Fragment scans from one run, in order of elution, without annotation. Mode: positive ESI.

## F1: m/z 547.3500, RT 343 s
{"ms2": [[547.3559,1000],[534.2319,186],[470.2902,189],[463.8805,214],[461.6857,188],[443.4836,249],[285.1292,190],[271.9502,184],[184.2164,186],[139.1231,180]]}

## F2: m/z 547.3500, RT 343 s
{"ms2": [[538.2798,149],[530.3908,545],[529.4063,1000],[528.5281,164],[501.3832,99],[489.3936,116],[487.4021,299],[459.3505,114],[447.2989,98],[417.2733,265]]}

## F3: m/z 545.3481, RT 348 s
{"ms2": [[535.8870,212],[528.4247,498],[527.3597,1000],[487.2742,214],[415.3802,156],[413.2174,182],[387.1177,287],[350.4259,159],[343.2438,163],[255.0805,170]]}

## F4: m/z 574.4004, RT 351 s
{"ms2": [[574.4077,472],[557.3757,804],[556.5261,1000],[555.7055,201],[539.2106,517],[516.3647,57],[514.4186,61],[497.4235,74],[487.4738,59],[401.2869,57]]}

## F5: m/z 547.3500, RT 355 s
{"ms2": [[446.9883,356],[445.5390,369],[352.1743,322],[335.2219,365],[303.2274,339],[279.1306,313],[278.2182,381],[207.1738,310],[133.0852,1000],[103.0383,595]]}

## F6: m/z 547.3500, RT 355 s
{"ms2": [[538.9487,127],[538.1519,540],[530.3780,731],[529.4290,1000],[528.5964,154],[512.4304,231],[511.3906,297],[487.2499,195],[459.2198,118],[417.1653,218]]}

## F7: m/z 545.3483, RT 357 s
{"ms2": [[528.3461,584],[527.5052,1000],[526.6804,399],[510.5485,129],[468.4502,164],[415.3419,290],[345.0935,168],[291.1151,125],[263.2395,124],[253.0626,125]]}

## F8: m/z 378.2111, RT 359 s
{"ms2": [[361.2603,770],[360.2052,1000],[318.0999,353],[248.1280,318],[157.0446,456],[123.1106,547],[115.0954,426],[112.9835,401],[99.0522,404],[97.1136,491]]}

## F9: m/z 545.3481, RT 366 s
{"ms2": [[530.3729,528],[528.2993,1000],[527.5958,401],[526.5515,733],[517.3794,336],[508.9771,300],[501.3252,497],[485.3465,412],[424.3166,367],[339.1178,333]]}

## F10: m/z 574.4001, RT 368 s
{"ms2": [[557.2981,1000],[556.4030,618],[555.4803,212],[539.4006,401],[511.4706,167],[499.9324,200],[487.4057,238],[481.5555,293],[480.7589,124],[401.2409,199]]}

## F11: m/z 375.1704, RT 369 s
{"ms2": [[375.1712,606],[319.1087,1000],[263.0462,450]]}

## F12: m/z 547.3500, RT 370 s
{"ms2": [[530.4190,670],[529.3340,1000],[512.3846,181],[511.4000,145],[503.3886,116],[489.3724,133],[488.3810,166],[487.3031,325],[459.3634,135],[417.3293,191]]}

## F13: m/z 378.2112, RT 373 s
{"ms2": [[361.3137,532],[360.3106,1000],[318.2512,151],[248.2402,356],[157.1798,222],[123.1455,188],[115.0845,375],[113.0949,224],[99.1236,576],[97.1300,293]]}

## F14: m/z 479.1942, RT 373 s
{"ms2": [[461.3580,70],[447.2241,240],[423.1917,1000],[369.2505,48],[367.0770,45],[339.1679,101]]}

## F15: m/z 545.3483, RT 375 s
{"ms2": [[545.3517,1000],[528.3077,325],[527.4590,497],[526.7138,164],[510.3423,140],[509.5769,132],[487.3841,85],[485.3529,75],[429.2705,71],[415.2396,69]]}

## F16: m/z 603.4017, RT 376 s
{"ms2": [[586.4626,55],[585.3538,126],[545.3975,1000],[543.2211,42]]}

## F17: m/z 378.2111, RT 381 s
{"ms2": [[361.1737,696],[360.3543,1000],[318.2151,274],[248.1684,362],[141.0741,257],[123.1231,276],[115.1344,551],[113.1355,330],[99.0916,470],[97.1315,292]]}

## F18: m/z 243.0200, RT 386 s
{"ms2": [[225.1772,152],[212.9864,182],[210.9928,192],[165.0364,486],[147.0272,1000],[98.9797,49],[83.0732,58]]}

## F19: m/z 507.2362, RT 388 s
{"ms2": [[498.8986,490],[490.4056,152],[489.3740,1000],[488.3633,176],[471.5081,91],[461.4263,140],[449.2029,141],[447.1438,320],[419.3706,103],[377.2878,126]]}

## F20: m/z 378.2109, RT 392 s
{"ms2": [[378.2153,1000],[361.1695,397],[360.3503,923],[157.1705,274],[141.0560,273],[123.1182,186],[115.0476,340],[113.0561,327],[99.1161,316],[97.0187,263]]}

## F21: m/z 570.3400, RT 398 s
{"ms2": [[570.3447,90],[552.3304,68],[551.3337,49],[186.0774,156],[185.0764,317],[184.0729,1000],[105.1098,107],[104.1065,391]]}

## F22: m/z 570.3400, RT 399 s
{"ms2": [[553.3608,51],[552.2973,495],[551.3416,1000],[185.0269,55],[184.0479,202]]}

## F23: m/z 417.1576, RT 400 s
{"ms2": [[417.1614,1000],[399.3654,39],[361.1356,278],[335.2150,105],[305.0383,56],[279.1031,148],[271.3167,17],[229.0170,47],[223.0745,48],[215.1158,56]]}

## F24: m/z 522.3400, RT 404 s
{"ms2": [[504.3344,49],[186.0772,270],[185.0765,410],[184.0729,1000],[104.1067,43]]}

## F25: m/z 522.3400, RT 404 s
{"ms2": [[504.3706,1000],[503.4276,162],[186.0338,198],[185.0645,335],[184.0638,725]]}

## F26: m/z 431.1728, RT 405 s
{"ms2": [[414.2310,195],[413.3017,651],[375.0982,1000],[335.1510,841],[318.9935,203],[312.3433,89],[311.2937,185],[279.1335,148],[271.1874,299],[241.1556,165]]}

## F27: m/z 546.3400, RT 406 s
{"ms2": [[546.3441,350],[528.3339,116],[186.0773,193],[185.0765,337],[184.0728,1000],[105.1098,139],[104.1065,434]]}

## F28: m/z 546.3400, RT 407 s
{"ms2": [[529.3502,106],[528.3615,602],[527.3491,1000],[185.0725,79],[184.0669,266]]}

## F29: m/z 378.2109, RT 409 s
{"ms2": [[361.1676,563],[360.3188,1000],[359.4081,232],[157.1209,269],[141.0900,238],[115.1369,395],[113.1435,190],[111.1133,207],[99.0204,402],[97.0633,219]]}

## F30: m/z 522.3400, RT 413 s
{"ms2": [[504.3645,1000],[503.4229,286],[186.0579,63],[185.0764,95],[184.1008,243]]}

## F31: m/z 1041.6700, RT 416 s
{"ms2": [[522.3439,275],[521.3419,463],[520.3387,311],[504.3345,58],[503.3317,88],[502.3277,67],[185.0766,170],[184.0728,1000],[105.1098,102],[104.1065,590]]}

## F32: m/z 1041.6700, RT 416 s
{"ms2": [[625.5061,318],[624.5149,450],[623.4949,237],[535.4012,80],[522.3704,550],[521.3867,1000],[520.4062,783],[504.3877,71],[503.4660,156],[502.3567,102]]}

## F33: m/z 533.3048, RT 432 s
{"ms2": [[524.7866,301],[516.3052,276],[515.3979,1000],[514.6154,173],[497.4669,115],[487.3387,97],[475.1997,187],[473.1674,239],[445.3747,101],[403.2639,166]]}

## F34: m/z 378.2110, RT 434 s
{"ms2": [[361.2714,969],[360.3387,1000],[343.2418,269],[248.2142,276],[157.0970,405],[141.1369,295],[115.0949,348],[113.0889,336],[99.0447,593],[97.1253,376]]}

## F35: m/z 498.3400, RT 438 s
{"ms2": [[498.3434,49],[186.0773,340],[185.0765,430],[184.0729,1000]]}

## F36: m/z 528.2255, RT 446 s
{"ms2": [[528.2261,153],[184.0728,407],[96.0802,1000]]}

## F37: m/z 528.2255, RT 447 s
{"ms2": [[511.3513,181],[510.4255,1000],[509.5165,76],[472.1765,302],[448.2948,108],[378.2325,264],[377.1449,92],[322.2618,62],[241.1671,151],[184.0847,776]]}

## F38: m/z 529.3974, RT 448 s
{"ms2": [[512.4082,863],[511.4279,398],[185.0457,182],[184.0723,1000]]}

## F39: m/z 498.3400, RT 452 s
{"ms2": [[498.3442,199],[480.3330,78],[186.0771,203],[185.0765,345],[184.0728,1000],[105.1098,122],[104.1065,427]]}

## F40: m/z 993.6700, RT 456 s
{"ms2": [[498.3442,467],[497.3421,704],[496.3389,475],[480.3341,74],[479.3309,121],[478.3282,87],[185.0765,195],[184.0729,1000],[105.1098,115],[104.1066,637]]}

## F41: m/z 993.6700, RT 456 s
{"ms2": [[601.4684,358],[600.4922,472],[599.4988,251],[511.3916,74],[498.3418,583],[497.3742,1000],[496.4203,700],[480.3356,93],[479.3658,163],[478.3926,118]]}

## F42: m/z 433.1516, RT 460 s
{"ms2": [[416.2609,55],[415.3380,185],[377.0670,1000],[335.1660,701],[321.0301,276],[279.0971,273],[271.1978,105],[245.0792,96],[223.0804,73],[215.1237,107]]}

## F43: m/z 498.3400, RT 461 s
{"ms2": [[498.3441,295],[480.3336,110],[186.0771,317],[185.0764,365],[184.0728,1000],[105.1097,139],[104.1065,465]]}

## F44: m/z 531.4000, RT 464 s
{"ms2": [[531.4026,495],[513.3937,139],[512.3907,59],[186.0772,199],[185.0766,341],[184.0729,1000],[105.1098,135],[104.1066,468]]}

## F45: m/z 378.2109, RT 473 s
{"ms2": [[378.2094,1000],[361.1188,293],[360.2642,464],[248.1303,187],[157.1233,206],[141.0931,200],[115.1134,229],[113.0142,158],[99.0294,300],[97.0436,214]]}

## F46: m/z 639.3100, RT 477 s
{"ms2": [[639.3096,156],[583.2472,1000],[582.2444,276],[527.1848,299],[526.1823,163],[395.0904,71],[394.0885,87],[393.0848,52]]}

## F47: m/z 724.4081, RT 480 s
{"ms2": [[716.1036,502],[707.5612,691],[706.6066,1000],[705.7359,387],[689.5889,436],[688.6180,310],[675.5281,329],[664.4560,299],[663.3837,411],[476.3015,307]]}

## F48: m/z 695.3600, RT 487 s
{"ms2": [[686.9255,390],[678.4904,641],[677.3168,1000],[635.6215,577],[621.4425,639],[565.4134,734],[451.3177,370],[437.2633,345],[365.2469,406],[184.1677,422]]}

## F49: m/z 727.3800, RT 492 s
{"ms2": [[727.3839,412],[669.3293,1000],[613.2667,328],[557.2053,41],[369.1804,88]]}

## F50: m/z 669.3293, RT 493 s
{"ms2": [[669.3303,327],[613.2682,815],[557.2058,533],[501.1431,41],[369.1818,1000],[313.1194,328],[283.1091,127],[245.0934,80],[181.0258,210]]}

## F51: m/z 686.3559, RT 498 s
{"ms2": [[669.4449,1000],[668.5015,159],[651.4658,118],[556.4028,49],[468.1422,68]]}

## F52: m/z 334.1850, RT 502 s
{"ms2": [[317.1995,1000],[316.2221,683],[215.1537,229],[171.1363,261],[169.1516,227],[115.1379,199],[113.0678,215],[101.0956,195],[99.0376,198],[97.0777,264]]}

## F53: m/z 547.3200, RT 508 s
{"ms2": [[530.3032,146],[529.4320,1000],[528.4299,83],[511.4559,99],[489.3935,40],[487.3498,103],[459.3138,54],[433.3450,263],[417.2714,82],[415.3176,114]]}

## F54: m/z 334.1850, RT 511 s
{"ms2": [[317.1812,1000],[316.1866,646],[171.0834,235],[169.1373,265],[157.1326,136],[149.1181,170],[115.1271,168],[113.1266,152],[109.0239,151],[101.1315,271]]}

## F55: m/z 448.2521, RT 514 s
{"ms2": [[431.2191,1000],[430.3426,528],[429.3690,251],[413.2271,298],[318.1611,360],[290.2163,275],[289.1252,193],[169.0765,244],[141.0925,397],[99.0928,278]]}

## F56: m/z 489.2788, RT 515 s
{"ms2": [[480.7907,327],[472.3344,315],[471.3923,1000],[453.3644,110],[445.2660,88],[443.3272,88],[431.3723,121],[429.2319,123],[401.1828,105],[359.2385,80]]}

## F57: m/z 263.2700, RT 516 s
{"ms2": [[245.2168,417],[132.1523,1000]]}

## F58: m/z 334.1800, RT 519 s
{"ms2": [[317.1740,1000],[316.2726,680],[299.3070,221],[171.0746,293],[169.1009,287],[167.1649,232],[149.0630,182],[113.1061,217],[99.0345,232],[97.1167,338]]}

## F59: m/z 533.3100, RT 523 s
{"ms2": [[524.8694,296],[516.2637,279],[515.2983,1000],[498.3854,86],[497.4224,215],[487.4414,76],[475.2366,140],[473.3181,168],[445.3246,86],[403.2679,124]]}

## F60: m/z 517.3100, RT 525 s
{"ms2": [[500.4124,392],[499.4614,1000],[498.6832,136],[481.3666,218],[473.3423,116],[459.4268,195],[457.3101,223],[387.2211,267],[321.3109,131],[237.1451,200]]}

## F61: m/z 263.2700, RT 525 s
{"ms2": [[245.2254,97],[245.1528,106],[245.1158,45],[203.1061,46],[137.0958,40],[132.1379,1000],[123.1165,42],[109.1007,46],[104.9918,96],[95.0849,47]]}

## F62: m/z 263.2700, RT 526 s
{"ms2": [[245.1685,399],[132.0923,1000]]}

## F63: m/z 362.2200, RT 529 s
{"ms2": [[345.1588,1000],[344.1877,386],[327.1802,125],[157.0955,162],[141.1059,77],[115.1008,109],[113.1073,180],[111.1190,105],[99.0652,193],[97.0732,139]]}

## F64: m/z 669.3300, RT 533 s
{"ms2": [[669.3298,849],[614.2716,149],[613.2679,1000],[558.2082,43],[557.2057,321],[370.1854,56],[369.1817,598],[313.1194,124],[283.1091,50],[181.0258,46]]}

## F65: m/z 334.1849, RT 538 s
{"ms2": [[317.1573,1000],[316.2708,760],[215.1519,197],[171.1569,281],[169.1348,320],[148.9851,193],[115.0513,186],[101.0577,162],[99.1249,195],[97.1189,232]]}

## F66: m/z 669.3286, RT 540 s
{"ms2": [[669.3290,457],[613.2674,974],[557.2052,548],[369.1815,1000],[313.1191,295],[283.1088,120],[245.0932,74],[181.0256,181]]}

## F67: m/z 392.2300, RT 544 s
{"ms2": [[375.1892,1000],[374.3469,912],[373.4405,295],[357.2463,311],[332.2628,193],[280.2329,207],[195.1977,184],[157.1463,251],[148.9809,165],[97.0778,184]]}

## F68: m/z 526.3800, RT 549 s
{"ms2": [[526.3755,273],[508.3653,119],[507.3634,41],[186.0771,246],[185.0764,354],[184.0728,1000],[105.1097,131],[104.1065,447]]}

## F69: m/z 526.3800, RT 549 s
{"ms2": [[508.3753,1000],[507.4129,758],[506.5041,53],[186.0298,52],[185.0795,107],[184.0688,285]]}

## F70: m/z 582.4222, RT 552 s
{"ms2": [[565.4645,609],[564.4600,80],[526.2932,56],[524.4033,1000],[283.2763,139]]}

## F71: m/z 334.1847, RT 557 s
{"ms2": [[317.2401,1000],[316.2509,822],[299.1520,256],[215.0826,229],[171.0631,291],[169.1089,302],[157.1924,214],[113.1086,221],[101.0853,314],[97.0948,265]]}

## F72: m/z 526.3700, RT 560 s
{"ms2": [[526.3764,663],[508.3651,161],[283.2634,49],[186.0772,260],[185.0766,398],[184.0729,1000],[105.1097,146],[104.1066,457]]}

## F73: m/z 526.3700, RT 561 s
{"ms2": [[509.4171,216],[508.4397,1000],[507.4628,124],[506.5009,44],[185.0706,64],[184.0668,147]]}

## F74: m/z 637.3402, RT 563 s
{"ms2": [[637.3398,957],[581.2817,900],[581.1987,70],[525.2206,209],[525.1525,43],[353.1866,1000],[297.1244,123],[241.0618,75],[165.0306,133]]}

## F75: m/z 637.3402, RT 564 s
{"ms2": [[581.3456,1000],[525.2946,43],[353.2172,106]]}

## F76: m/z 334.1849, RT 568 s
{"ms2": [[317.2148,1000],[316.2861,655],[274.2483,164],[171.0380,258],[169.0528,279],[167.1324,212],[115.0304,219],[109.1494,195],[101.1272,315],[97.1150,358]]}

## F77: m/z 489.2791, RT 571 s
{"ms2": [[480.8178,431],[472.3414,452],[471.3920,1000],[470.4319,93],[453.5522,146],[445.4165,134],[443.4388,100],[431.2695,102],[429.2934,171],[401.1805,192]]}

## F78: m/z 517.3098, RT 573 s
{"ms2": [[500.3727,338],[499.3723,1000],[485.4519,161],[481.4312,160],[467.4648,206],[459.2658,176],[457.1824,239],[443.3935,111],[429.2841,106],[387.3517,145]]}

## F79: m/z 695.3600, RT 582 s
{"ms2": [[677.6302,1000],[676.7951,487],[659.4161,458],[637.4265,558],[635.3960,817],[621.3843,290],[607.4715,352],[565.3268,591],[451.3148,280],[365.1833,225]]}

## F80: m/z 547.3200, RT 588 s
{"ms2": [[538.6989,77],[530.3044,358],[529.2980,1000],[511.4585,104],[503.4952,74],[489.3455,135],[487.3162,195],[459.2999,72],[417.2131,171],[309.2730,71]]}

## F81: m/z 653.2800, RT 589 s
{"ms2": [[653.2762,764],[621.3087,43],[597.2175,1000],[541.1561,321],[447.1682,226],[409.0625,57],[369.1814,703],[329.0962,81],[181.0257,63]]}

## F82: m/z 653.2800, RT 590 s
{"ms2": [[597.2564,858],[541.1907,62],[447.1898,278],[369.1831,1000]]}

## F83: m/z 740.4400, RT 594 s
{"ms2": [[653.3310,77],[621.3093,53],[447.1683,275],[369.1815,1000],[309.2775,53],[184.0728,173],[133.0856,56]]}

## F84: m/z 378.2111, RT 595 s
{"ms2": [[361.1787,659],[360.2766,1000],[248.2246,274],[157.0645,417],[123.1121,231],[115.0897,395],[113.0884,320],[101.1381,301],[99.0781,492],[97.0416,325]]}

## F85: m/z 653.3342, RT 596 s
{"ms2": [[653.3350,148],[621.3082,60],[597.2742,82],[447.1680,314],[369.1812,1000],[181.0255,234]]}

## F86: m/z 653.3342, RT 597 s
{"ms2": [[597.3032,233],[447.1941,282],[369.1898,1000]]}

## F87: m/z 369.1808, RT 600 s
{"ms2": [[351.2690,1000],[333.2846,226],[327.2030,268],[309.1833,518],[281.1248,336],[243.2136,252],[239.2207,203],[233.2522,181],[181.0283,464],[123.0674,179]]}

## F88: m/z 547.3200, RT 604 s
{"ms2": [[530.3463,557],[529.4736,1000],[528.6496,405],[512.3505,100],[511.4600,168],[503.2928,75],[489.2653,155],[487.2310,305],[459.3042,149],[417.2545,251]]}

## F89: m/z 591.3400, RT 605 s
{"ms2": [[574.3754,394],[573.3425,1000],[556.3350,78],[555.5151,103],[545.4376,83],[533.3276,250],[531.3311,148],[515.3227,108],[503.4333,78],[461.3579,262]]}

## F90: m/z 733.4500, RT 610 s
{"ms2": [[716.4780,1000],[715.4219,506],[698.5525,253],[688.3656,279],[675.4199,173],[673.5145,426],[660.3742,183],[645.4865,149],[635.5681,400],[603.4665,354]]}

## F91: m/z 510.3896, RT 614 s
{"ms2": [[493.4290,1000],[492.4300,266],[491.8198,41],[475.2838,59],[451.2264,57],[450.3057,63],[449.3169,151],[104.1046,87]]}

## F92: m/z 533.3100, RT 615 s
{"ms2": [[524.9100,295],[516.2860,211],[515.3373,1000],[497.5026,231],[487.5472,50],[475.2781,85],[473.2943,226],[459.3073,73],[445.3504,87],[403.2805,95]]}

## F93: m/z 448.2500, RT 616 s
{"ms2": [[431.2741,478],[430.4603,314],[429.4491,155],[413.2249,163],[318.2476,160],[294.3235,1000],[169.0898,131],[141.0985,142],[115.1226,90],[99.0450,122]]}

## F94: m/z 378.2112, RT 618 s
{"ms2": [[361.2339,815],[360.2170,1000],[318.1104,249],[248.1098,414],[157.1433,339],[141.1146,273],[115.1268,380],[113.1052,252],[99.0689,473],[97.0324,345]]}

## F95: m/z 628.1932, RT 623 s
{"ms2": [[619.7745,93],[611.4315,1000],[610.4269,284],[609.5497,153],[593.4011,242],[570.3538,114],[539.3231,83],[383.2262,84],[371.0241,100],[311.2720,80]]}

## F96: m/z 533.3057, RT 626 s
{"ms2": [[524.8991,294],[521.9061,75],[516.4323,200],[515.5037,1000],[514.5382,91],[497.4170,276],[475.4139,113],[473.3181,166],[445.4232,96],[403.4090,97]]}

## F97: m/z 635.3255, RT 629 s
{"ms2": [[579.2614,508],[523.1996,1000],[467.1367,497],[361.0952,225],[355.2145,138],[335.1761,172],[279.1138,235],[271.2049,274],[219.1739,548],[163.1113,319]]}

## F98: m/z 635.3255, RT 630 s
{"ms2": [[617.4699,51],[579.3156,1000],[523.2365,246],[271.2050,57],[241.1886,110],[219.1529,41]]}

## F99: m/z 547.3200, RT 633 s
{"ms2": [[538.6038,118],[530.5041,370],[529.5020,1000],[528.6240,450],[512.3834,117],[489.2315,161],[487.3162,213],[459.3401,104],[417.2480,132],[265.2193,68]]}

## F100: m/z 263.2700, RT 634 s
{"ms2": [[245.2258,69],[245.1526,74],[245.1160,41],[132.1379,1000],[104.9918,99]]}

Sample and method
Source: Homo sapiens
Acquired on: LTQ Velos ETD
Study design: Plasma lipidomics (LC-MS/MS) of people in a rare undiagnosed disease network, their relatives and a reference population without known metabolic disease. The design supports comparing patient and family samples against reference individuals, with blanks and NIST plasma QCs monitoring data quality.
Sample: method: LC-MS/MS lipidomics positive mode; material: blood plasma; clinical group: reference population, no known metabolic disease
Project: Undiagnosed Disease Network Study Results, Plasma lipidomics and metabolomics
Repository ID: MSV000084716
